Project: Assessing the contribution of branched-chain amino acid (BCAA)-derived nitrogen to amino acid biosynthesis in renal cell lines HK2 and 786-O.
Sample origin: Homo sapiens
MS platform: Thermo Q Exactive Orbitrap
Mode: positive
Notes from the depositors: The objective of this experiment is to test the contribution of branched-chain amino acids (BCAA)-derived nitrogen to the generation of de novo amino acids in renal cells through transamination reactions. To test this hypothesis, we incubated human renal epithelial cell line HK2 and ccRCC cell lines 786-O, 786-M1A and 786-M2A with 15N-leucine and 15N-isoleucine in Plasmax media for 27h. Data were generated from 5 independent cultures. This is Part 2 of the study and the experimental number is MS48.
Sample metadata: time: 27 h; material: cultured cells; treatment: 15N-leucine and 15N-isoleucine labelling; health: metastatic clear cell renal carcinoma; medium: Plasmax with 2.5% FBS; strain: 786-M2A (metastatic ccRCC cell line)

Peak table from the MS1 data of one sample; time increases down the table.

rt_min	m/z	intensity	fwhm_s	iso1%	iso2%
11.29	228.036	2.3e5	20	-	-
11.29	263.049	2.1e5	24	-	-
11.29	358.121	1.6e5	9	-	-
11.29	232.094	1.5e5	9	-	-
11.29	392.286	1.4e5	30	-	-
11.29	334.000	1.3e5	14	-	-
11.29	495.118	1.2e5	10	-	-
11.29	100.122	1.0e5	5	-	-
11.32	205.143	4.3e5	401	-	-
11.32	232.040	2.2e5	44	-	-
11.32	400.243	2.0e5	178	-	-
11.32	212.032	1.4e5	11	-	-
11.32	256.058	1.1e5	15	-	-
11.32	166.974	9.8e4	11	-	-
11.32	155.046	9.2e4	29	-	-
11.32	256.174	8.4e4	25	-	-
11.34	231.097	7.4e5	11	-	-
11.34	88.075	7.4e5	6	-	-
11.34	222.028	2.2e5	21	-	-
11.34	100.115	1.6e5	6	-	-
11.34	205.081	1.6e5	13	-	-
11.34	268.892	1.2e5	10	-	-
11.34	370.169	1.2e5	19	-	-
11.34	318.176	9.7e4	10	-	-
11.36	184.061	5.1e5	20	-	-
11.36	140.010	3.6e5	54	-	-
11.36	184.140	3.2e5	16	-	-
11.36	212.128	1.8e5	18	-	-
11.36	173.021	1.3e5	11	-	-
11.36	452.393	1.2e5	145	-	-
11.38	268.029	1.2e5	14	-	-
11.38	570.455	1.1e5	173	-	-
11.38	276.166	1.1e5	11	-	-
11.38	103.086	1.0e5	61	-	-
11.38	136.949	8.9e4	11	-	-
11.38	122.060	8.5e4	6	-	-
11.40	184.052	2.1e5	25	-	-
11.40	141.138	1.7e5	43	-	-
11.40	220.169	1.4e5	21	-	-
11.42	184.093	2.5e5	9	-	-
